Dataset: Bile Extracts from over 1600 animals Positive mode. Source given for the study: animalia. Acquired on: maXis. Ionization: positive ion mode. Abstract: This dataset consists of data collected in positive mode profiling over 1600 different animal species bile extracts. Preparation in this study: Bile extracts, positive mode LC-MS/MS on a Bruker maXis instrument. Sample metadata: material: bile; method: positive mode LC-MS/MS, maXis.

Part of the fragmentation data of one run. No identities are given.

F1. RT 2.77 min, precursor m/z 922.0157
922.0139:100 301.0719:11 729.0228:4 303.0841:3 692.8500:3 789.8160:3 473.1635:3 745.5828:3

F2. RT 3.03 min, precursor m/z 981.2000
360.1701:100 316.1797:28 361.1753:20 317.1844:10 362.1770:3 245.1094:2

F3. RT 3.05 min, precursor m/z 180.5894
163.0713:100 162.0562:79 136.0585:75 134.0366:63 161.0001:52 164.0733:51 131.9725:50 138.9173:42 137.1172:38 141.9870:37 172.0560:35 138.1128:34 148.0663:34 125.0937:33 174.0270:33

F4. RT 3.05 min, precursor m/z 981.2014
360.1699:100 361.1737:24 316.1789:23 317.1827:6 362.1727:2

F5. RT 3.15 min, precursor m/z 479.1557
164.0817:100 303.1236:99 285.1133:33 304.1296:16 165.0843:10 257.1190:10 275.1282:9 256.0972:6 247.1331:5 286.1184:4 283.1044:4 241.0966:3 255.1156:3 218.1046:3 244.0913:2 154.0983:2

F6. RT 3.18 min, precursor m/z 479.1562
164.0813:100 303.1240:79 285.1131:29 304.1286:15 165.0843:11 257.1205:9 275.1299:7 286.1182:4 218.1073:4 247.1321:3 136.0857:2 182.0936:2 256.1024:2 154.1008:2 244.0856:2

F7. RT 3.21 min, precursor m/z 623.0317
540.0079:100 623.0321:87 477.9868:33 558.0179:30 393.9716:23 475.9913:20 455.9895:20 413.9738:15 331.9518:13 415.9742:13 541.0071:11 289.9442:11 351.9588:9 457.9792:7 125.9912:5 395.9670:5 290.9239:5 311.9467:5

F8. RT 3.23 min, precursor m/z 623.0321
540.0044:100 623.0317:83 477.9893:38 558.0165:35 393.9708:28 475.9906:21 455.9865:21 415.9701:17 413.9755:14 541.0114:13 331.9521:11 289.9419:9 351.9610:9 457.9858:7 478.9793:7 353.9548:6 269.9376:5 373.9646:5

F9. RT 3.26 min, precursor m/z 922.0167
922.0132:100 789.9816:5 644.0227:4 565.9660:3 328.1101:3 502.2407:3 489.2263:3

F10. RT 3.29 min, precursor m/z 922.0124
922.0139:100 301.1229:13 476.1110:4 789.9905:4 717.0255:4 234.0988:4 601.0957:4 423.0612:4 733.5644:3 327.0866:3 363.0378:3 371.2231:3 341.0775:3 363.0938:3 302.1399:3 677.7889:3

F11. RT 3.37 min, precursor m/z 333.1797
273.1233:100 227.1210:28 274.1236:21 291.1283:19 214.1070:12 245.1257:6 315.1686:5 186.1193:4 292.1222:4 255.1056:4 228.1175:4 293.1495:4 187.1047:3 199.1298:3 185.0979:3 246.1167:3 244.1158:3 202.0902:3

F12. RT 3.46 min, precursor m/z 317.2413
255.1118:100 256.0984:99 227.1184:35 214.0864:30 227.0885:23 241.0901:22 240.0832:21 226.0688:21 302.1005:16 228.0936:14 213.1085:13 131.0829:12 283.1072:11 212.1057:11 95.0876:11 197.0832:11 186.0845:10 200.0972:10

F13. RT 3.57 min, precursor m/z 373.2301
373.2303:100 273.1215:33 315.1288:22 255.1024:15 274.0949:7 227.1187:7 273.0741:6 228.0903:6 197.0803:4 217.0896:4 263.0475:4 215.0897:4 300.1456:4 252.0922:4 287.9590:4 245.9224:4 256.1096:3 316.1265:3

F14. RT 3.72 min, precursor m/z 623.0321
540.0042:100 623.0322:81 477.9888:38 558.0161:29 393.9691:22 475.9928:22 455.9862:20 415.9734:15 413.9765:15 351.9586:11 331.9510:11 541.0088:10 289.9444:7 457.9844:7 353.9575:6 478.9811:5 395.9646:5 291.9335:5

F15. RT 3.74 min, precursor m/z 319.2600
148.0755:100 194.0785:69 166.0852:56 229.1348:25 176.0662:20 148.0540:15 259.1464:13 134.0547:12 132.0767:11 147.1147:11 194.0274:10 136.0789:10 149.0820:10 171.1214:9 135.1154:9 195.0912:8 255.1242:8 281.2245:8

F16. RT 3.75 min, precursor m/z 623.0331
540.0058:100 623.0331:85 477.9899:40 558.0173:34 393.9716:20 475.9932:20 455.9862:17 413.9767:14 415.9705:13 541.0112:13 331.9532:11 351.9591:10 289.9444:8 457.9834:7 478.9881:6 287.9442:5 395.9663:5 291.9352:5

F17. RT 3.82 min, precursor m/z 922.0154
922.0145:100 789.9844:4 616.6855:4 560.2394:3 572.2767:3 593.2260:3 524.1125:3 589.0880:3

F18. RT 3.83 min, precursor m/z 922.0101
922.0140:100 576.2586:4 677.9610:3 105.0417:3 301.1365:3 545.9550:3 362.0966:3 789.9382:3 532.1723:3 399.2988:3 417.2360:3 412.1394:2 430.2498:2 458.8934:2 854.1102:2 747.2139:2

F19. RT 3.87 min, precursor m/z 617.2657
581.2389:100 540.0076:86 311.1367:42 299.1068:36 477.9856:32 582.2357:31 464.1863:27 599.2545:25 413.9753:21 539.9558:21 373.9757:20 600.2534:18 558.0263:17 571.2333:17 560.2580:15 237.1015:14 351.9648:14 393.9706:12

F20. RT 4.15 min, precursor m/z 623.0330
540.0056:100 623.0312:94 477.9887:38 558.0156:36 475.9934:26 393.9701:22 455.9880:18 415.9721:16 541.0110:14 413.9771:13 331.9523:11 351.9570:9 457.9829:8 289.9426:5 478.9922:5 353.9549:5 269.9395:4 333.9468:4

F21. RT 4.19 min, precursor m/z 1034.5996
462.2660:100 480.2763:51 498.2865:35 463.2692:32 481.2799:17 516.2977:13 337.2508:12 499.2900:11 464.2675:10 1031.5942:7 482.2784:5 1032.5962:5 517.3009:4 500.2880:4 338.2549:4

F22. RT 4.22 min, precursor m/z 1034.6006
462.2658:100 480.2761:54 498.2868:34 463.2692:33 481.2800:17 516.2977:13 337.2517:13 499.2896:11 464.2672:10 1031.5941:7 482.2769:5 1032.5946:5 517.3013:4 500.2881:4 338.2548:3 319.2410:2

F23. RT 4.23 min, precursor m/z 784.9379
538.2799:100 462.2661:95 480.2760:45 539.2789:28 463.2667:26 520.2691:22 498.2889:22 337.2499:15 481.2788:11 516.3025:10 540.2836:8 521.2723:8 464.2649:8 502.2562:7 413.2646:7 499.2878:6 338.2554:5 395.2560:4

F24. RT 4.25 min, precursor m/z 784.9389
538.2802:100 462.2657:96 480.2761:41 539.2835:32 463.2706:27 498.2881:23 520.2688:23 337.2509:17 481.2825:14 540.2839:9 516.3016:8 464.2669:8 413.2613:8 502.2591:7 499.2952:7 521.2711:6 482.2773:5 395.2556:5

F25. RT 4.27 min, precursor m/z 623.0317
623.0316:100 540.0053:98 477.9888:38 558.0173:32 455.9878:23 393.9695:23 475.9945:21 413.9760:15 541.0079:14 415.9709:13 331.9520:11 351.9586:8 289.9424:7 457.9814:7 290.9259:5 291.9345:5 478.9854:5 559.0215:4

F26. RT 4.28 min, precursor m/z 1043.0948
538.2798:100 498.2859:89 480.2751:75 462.2643:72 516.2988:52 1031.5951:44 539.2868:35 1032.6016:27 499.2882:25 481.2819:23 517.3015:20 463.2668:18 1033.6014:14 1034.6107:9 540.2785:9 464.2520:8 482.2852:8 500.2934:8

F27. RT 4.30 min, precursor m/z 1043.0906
498.2850:100 538.2807:96 480.2804:85 462.2654:84 516.3024:55 1031.5846:54 539.2833:41 1032.6117:33 463.2715:32 499.2889:30 517.2977:18 538.2042:16 481.2706:16 540.2783:16 1033.5801:15 520.2599:11 500.2913:11 1034.5774:9

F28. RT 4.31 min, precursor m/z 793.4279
462.2682:100 538.2826:53 480.2805:44 463.2676:27 337.2518:21 520.2635:16 481.2790:15 539.2839:13 516.2912:13 498.2843:13 560.2721:11 560.2501:10 499.2783:9 518.2269:9 500.1939:8 464.2355:6 319.2446:6 338.2549:6

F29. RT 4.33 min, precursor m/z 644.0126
554.2431:100 555.2543:39 325.2547:36 462.2672:15 554.1563:15 326.2384:15 343.2493:14 397.3117:12 572.2254:10 141.0225:9 526.2819:9 361.2940:9 413.3110:9 217.1527:8 213.1530:8 229.2002:8 572.2683:8 283.2430:7

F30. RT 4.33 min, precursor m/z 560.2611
560.2621:100 558.2442:7 554.2540:6 148.0005:5 524.2392:5 557.2486:4 337.2575:4 464.2615:4 107.0886:3 197.0866:3 506.2110:3 215.1837:3 522.2220:3 554.2050:3 150.0018:2 500.2210:2 203.1015:2 556.2235:2

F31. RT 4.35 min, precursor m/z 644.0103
554.2437:100 555.2517:44 526.2556:20 556.2521:17 397.3095:13 572.2616:11 325.2464:11 147.1156:10 165.0892:8 415.3274:7 536.2116:7 572.2179:7 433.3406:6 165.1254:6 564.1875:6 574.2347:6 202.0779:6 341.2494:6

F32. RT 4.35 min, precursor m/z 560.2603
560.2603:100 148.0040:9 558.2295:5 554.2404:5 506.2383:4 524.2376:4 197.0833:3 540.2415:3 319.2466:2 149.1240:2 107.0876:2 215.1815:2 557.2455:2 150.0061:2 337.2432:2 339.2608:2 522.2369:2 385.1577:2

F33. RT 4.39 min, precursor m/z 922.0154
922.0215:100 560.2533:16 462.2711:10 480.2659:6 465.2869:5 526.2574:5 464.2876:4 561.3019:4 678.9712:3 404.2104:3 361.1306:3 480.1424:3 538.2531:3 595.1219:3

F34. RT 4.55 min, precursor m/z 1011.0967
522.2849:100 500.3018:85 464.2814:80 482.2924:45 523.2877:35 501.3079:28 465.2837:23 999.6000:17 483.2950:13 524.2866:10 1000.6035:9 502.3029:9 466.2821:9 504.2722:7 1001.6035:5 484.2861:5 397.2718:3 498.2882:3

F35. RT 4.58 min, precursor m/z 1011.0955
522.2854:100 500.3021:86 464.2796:84 482.2911:43 523.2877:31 465.2841:27 501.3077:26 999.6030:18 483.2958:14 524.2849:11 1000.6121:10 466.2819:8 502.3073:7 504.2758:7 484.2925:5 1001.5986:4 505.2781:3 467.2846:3

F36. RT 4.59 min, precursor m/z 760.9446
464.2809:100 522.2862:85 465.2843:29 504.2718:28 523.2855:23 482.2926:15 500.3034:12 486.2651:11 397.2719:10 466.2848:9 524.2858:8 505.2795:8 339.2668:6 483.2997:6 487.2660:3 398.2713:3 501.3024:3 506.2694:3

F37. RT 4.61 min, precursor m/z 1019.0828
522.2847:100 464.2816:62 500.3041:48 482.2904:29 523.2877:22 465.2849:20 501.3084:16 483.2947:8 504.2733:7 999.6035:6 524.2897:6 1000.6053:5 544.2682:5 466.2819:4 502.3079:4 462.2713:4 484.2901:3 498.2815:3

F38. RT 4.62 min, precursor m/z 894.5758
464.2816:100 465.2840:30 482.2921:13 500.3018:11 466.2830:9 339.2674:6 483.2953:4 501.3080:3

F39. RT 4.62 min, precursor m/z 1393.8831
500.3047:100 999.6060:38 464.2819:34 482.2934:33 501.3065:24 1000.6065:24 483.2959:9 1001.6108:9 465.2824:9 502.3021:9 466.2882:3 1002.6233:3 484.3008:3

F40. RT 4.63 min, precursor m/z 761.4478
464.2814:100 522.2858:92 465.2812:31 523.2881:29 504.2750:26 482.2918:15 500.3007:14 397.2684:9 505.2807:9 524.2910:9 486.2647:9 466.2826:8 339.2660:6 483.2926:6 501.3051:4 506.2763:4 487.2650:3 148.0046:2

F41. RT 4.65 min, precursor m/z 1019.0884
522.2847:100 464.2815:58 500.3026:47 482.2941:28 523.2911:28 465.2874:21 501.3055:17 504.2770:9 999.6067:9 483.3018:8 502.3110:7 466.2769:6 524.2840:5 1000.5971:5 544.2651:4 1001.6035:3 498.2956:3 462.2627:3

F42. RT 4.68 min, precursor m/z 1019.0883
522.2856:100 464.2814:53 500.3027:43 523.2902:27 482.2939:24 465.2838:17 501.3078:13 483.2939:9 504.2705:8 999.6063:6 524.2832:6 544.2664:5 466.2916:4 1000.6054:4 502.3046:4 462.2682:3 480.2795:3 505.2761:3

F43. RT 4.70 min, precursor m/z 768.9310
464.2818:100 465.2864:36 522.2844:19 482.2928:13 544.2698:11 466.2821:10 504.2698:8 500.2983:7 339.2661:6 502.2290:5 523.2958:5 483.2868:4 397.2679:3 538.2579:3 340.2737:3 505.2762:3 215.1763:3 545.2796:3

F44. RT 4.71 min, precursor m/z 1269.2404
500.2996:100 464.2820:60 999.6081:46 482.2934:42 501.3105:35 522.2860:33 1037.5480:28 1021.5795:26 1000.6086:24 1022.5921:20 1038.5500:18 465.2887:17 523.2892:14 1043.5769:13 1001.6245:10 483.2976:10 1023.5871:10 502.3069:9

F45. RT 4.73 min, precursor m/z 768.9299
464.2827:100 465.2843:29 522.2862:24 482.2929:13 500.3014:12 504.2761:9 544.2597:8 523.2880:8 466.2864:7 397.2704:7 339.2708:6 502.2256:4 505.2721:3 483.2943:3 486.2681:3 524.2881:3 501.2961:3 545.2706:3

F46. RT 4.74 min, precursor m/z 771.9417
464.2822:100 522.2877:56 465.2883:29 544.2708:23 504.2729:17 482.2928:15 500.3014:14 523.2902:12 466.2855:10 545.2698:9 397.2722:8 486.2665:8 524.2839:5 505.2615:5 502.2278:5 465.1967:4 538.2581:4 339.2652:4

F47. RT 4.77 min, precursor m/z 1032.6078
464.2833:100 465.2856:30 500.3003:26 482.2894:21 466.2851:15 522.2827:15 501.3042:9 544.2685:9 483.2967:6 965.5024:5 523.2871:5 339.2666:4 504.2723:4 467.2870:3 545.2799:3 500.2176:2 464.1527:2 524.2919:2

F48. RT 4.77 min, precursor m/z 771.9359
464.2826:100 522.2843:62 465.2863:29 544.2686:27 504.2740:26 523.2906:17 482.2926:15 466.2808:15 545.2656:9 339.2694:9 500.3056:8 505.2843:6 502.2333:6 397.2659:5 483.3033:5 524.2876:5 339.2398:4 486.2680:4

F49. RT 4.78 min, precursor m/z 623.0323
540.0051:100 623.0314:84 477.9887:40 558.0172:36 393.9699:23 475.9923:22 455.9879:20 413.9777:16 415.9708:14 331.9530:13 541.0068:12 351.9597:8 289.9414:7 269.9370:6 457.9820:6 478.9868:5 353.9563:5 559.0231:5

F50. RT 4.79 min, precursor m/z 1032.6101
464.2823:100 465.2843:30 500.3067:26 482.2907:24 522.2895:10 466.2853:9 501.3066:7 544.2714:7 483.2991:7 504.2781:4 523.2910:3 339.2668:3 965.5088:3 545.2673:2 484.2921:2

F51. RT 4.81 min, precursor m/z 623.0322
540.0068:100 623.0325:92 477.9896:39 558.0184:38 393.9690:27 475.9950:24 455.9875:23 413.9780:17 415.9737:15 541.0128:14 331.9541:11 289.9418:8 351.9605:8 457.9853:8 353.9544:6 291.9369:6 559.0266:5 373.9649:5

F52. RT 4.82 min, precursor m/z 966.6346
464.2815:100 465.2871:29 482.2914:20 500.3047:13 466.2833:8 483.2982:6 339.2659:5 501.3082:4 484.3003:2 467.2820:2

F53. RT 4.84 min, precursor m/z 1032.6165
464.2799:100 465.2854:30 500.3008:28 482.2938:23 466.2816:8 501.3021:6 483.2939:6 544.2646:4 522.2754:3 484.2831:3 502.3085:3 339.2697:2 500.2191:2

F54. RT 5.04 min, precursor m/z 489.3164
487.2991:100 489.3099:57 487.2227:12 148.0009:9 303.1798:3 135.1144:3 208.1105:3 329.2112:3 469.2876:3 254.1996:3 225.1564:3

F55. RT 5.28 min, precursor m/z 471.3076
471.3095:100 184.0694:8 126.0170:7 325.2907:6 177.1103:5 201.1598:4 135.1139:4 379.2652:4 159.1289:4 163.1457:3 188.1559:3 292.1360:3 156.0820:3 121.1019:3 179.1273:3 262.0699:3 380.3104:3 251.1293:3

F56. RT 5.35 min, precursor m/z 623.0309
540.0046:100 623.0307:90 477.9891:46 558.0191:36 475.9914:27 455.9883:24 393.9692:23 415.9709:19 413.9738:15 331.9542:15 541.0112:15 289.9402:10 351.9549:8 478.9874:7 291.9375:7 457.9842:6 395.9669:6 353.9546:6

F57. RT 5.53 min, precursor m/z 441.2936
441.2974:100 159.1232:6 213.0849:5 151.1493:5 366.3198:4 179.0641:4 183.1203:4 243.2319:4

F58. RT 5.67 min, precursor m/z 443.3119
443.3106:100 184.0715:7 104.1091:7 395.2016:5 174.0690:5

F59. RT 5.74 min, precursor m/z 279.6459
184.0755:100 104.1061:24 216.9817:19 228.9789:17 190.9588:17 240.1024:16 149.0114:12 112.9905:9 258.0385:9 185.0756:8 246.9880:7 240.0686:7 136.9328:6 124.9932:6 167.0245:6 224.1086:5 239.9874:5 210.9675:5

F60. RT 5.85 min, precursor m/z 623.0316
540.0054:100 623.0328:88 477.9880:41 558.0129:35 393.9716:26 413.9817:20 475.9936:19 455.9899:18 331.9518:14 415.9697:14 541.0156:13 351.9559:9 353.9557:8 457.9771:8 287.9414:8 478.9809:7 289.9399:7 290.9310:7

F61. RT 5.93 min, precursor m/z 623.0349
540.0098:100 623.0322:87 477.9920:39 393.9689:25 558.0186:24 475.9926:22 455.9878:20 415.9680:13 541.0040:12 331.9569:12 413.9806:10 413.9649:9 351.9601:9 289.9470:8 184.0714:7 540.9702:6 353.9512:5 269.9424:5

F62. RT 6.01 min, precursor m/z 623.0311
540.0063:100 623.0316:86 477.9894:35 558.0142:29 455.9879:25 475.9896:24 393.9681:21 413.9733:20 541.0071:15 415.9699:15 331.9510:11 351.9552:10 373.9645:7 457.9806:6 391.9769:6 125.9909:6 290.9239:6 559.0200:6

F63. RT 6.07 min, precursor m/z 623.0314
623.0302:100 540.0050:97 477.9850:44 558.0176:32 455.9825:22 393.9710:21 475.9947:18 413.9713:18 541.0128:16 415.9713:13 331.9516:9 351.9564:8 311.9471:7 559.0200:7 457.9816:7 353.9546:7 184.0732:6 290.9298:6

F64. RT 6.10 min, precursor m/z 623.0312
540.0046:100 623.0317:87 477.9907:44 558.0198:33 475.9894:27 393.9729:20 413.9663:17 455.9866:16 415.9686:14 331.9548:12 351.9597:12 541.0176:11 457.9861:11 353.9567:9 289.9370:8 245.9355:6 329.9574:5 290.9299:5

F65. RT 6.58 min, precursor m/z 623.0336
623.0351:100 540.0038:88 477.9857:42 558.0132:35 393.9685:27 475.9876:24 413.9778:23 455.9873:22 415.9736:20 331.9493:14 351.9606:12 541.0073:11 289.9411:11 125.9910:9 287.9501:7 478.9767:6 269.9372:6 457.9822:6

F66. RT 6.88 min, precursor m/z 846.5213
184.0737:100 146.9811:74 778.5424:59 595.4716:31 779.5398:29 778.5014:29 719.4518:28 720.4608:20 596.4761:19 573.4874:17 596.4348:11 719.3873:10 500.2994:9 595.3798:9 720.4103:7 465.2027:7 184.0216:7 719.2791:7

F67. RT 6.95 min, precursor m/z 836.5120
184.0717:100 778.5346:22 146.9821:19 595.4504:12 573.4804:10 779.5475:8 779.5106:7 185.0793:7 719.4621:6 778.4331:6 478.3292:6 596.4594:5 164.9846:5 134.9982:4 415.2256:4 653.5619:4 125.0033:4 721.4658:4

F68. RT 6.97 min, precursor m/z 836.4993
184.0745:100 146.9802:30 778.5513:16 719.4557:14 779.5389:13 185.0792:10 595.4233:10 595.4681:9 720.4468:8 596.4812:7 573.4954:6 778.4454:5 574.4484:4 719.3802:4 164.9967:4 124.9953:4 430.9123:4 206.8599:4

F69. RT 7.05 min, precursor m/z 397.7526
335.1878:100 317.1745:57 184.0774:15 313.2072:14 125.0016:13 163.0093:12 336.1938:12 337.1968:12 318.1811:11 358.2178:11 358.1882:7 199.0778:6 331.2211:6 161.1257:5 353.2032:5 109.1061:5 349.2411:5 295.1964:5

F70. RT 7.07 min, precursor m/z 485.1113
485.1111:100 225.0628:8 263.0479:7 375.1666:7 184.0750:7 301.0515:5 319.1088:5 223.0602:4 283.0475:4 341.2934:4 300.0820:3

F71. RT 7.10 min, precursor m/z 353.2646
184.0738:100 264.2640:34 124.9984:11 256.2626:5 265.2485:5 185.0708:5 353.2633:4 266.2849:4 331.2109:3 222.2240:3 168.9827:3 183.9555:3 165.1543:3 109.0951:2 183.1049:2 185.0262:2 98.9859:2 311.9377:2

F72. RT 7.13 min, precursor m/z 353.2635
184.0726:100 264.2653:46 125.0002:13 265.2671:13 185.0723:7 183.9821:5 186.0683:4 256.2672:3 264.1962:3 184.0221:3

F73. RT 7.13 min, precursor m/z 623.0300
540.0057:100 623.0284:85 477.9890:42 393.9660:27 475.9893:27 558.0173:26 413.9715:20 541.0113:18 455.9755:14 351.9548:11 331.9503:10 415.9664:9 184.0780:8 287.9460:8 291.9382:7 269.9378:6 333.9513:6 309.9480:6

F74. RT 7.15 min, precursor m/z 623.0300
540.0078:100 623.0317:74 477.9894:35 558.0117:25 475.9928:23 393.9681:18 455.9871:16 415.9760:16 540.9997:14 413.9691:13 331.9518:13 289.9452:9 373.9637:9 539.9073:8 351.9644:8 290.9306:8 457.9847:7 329.9511:7
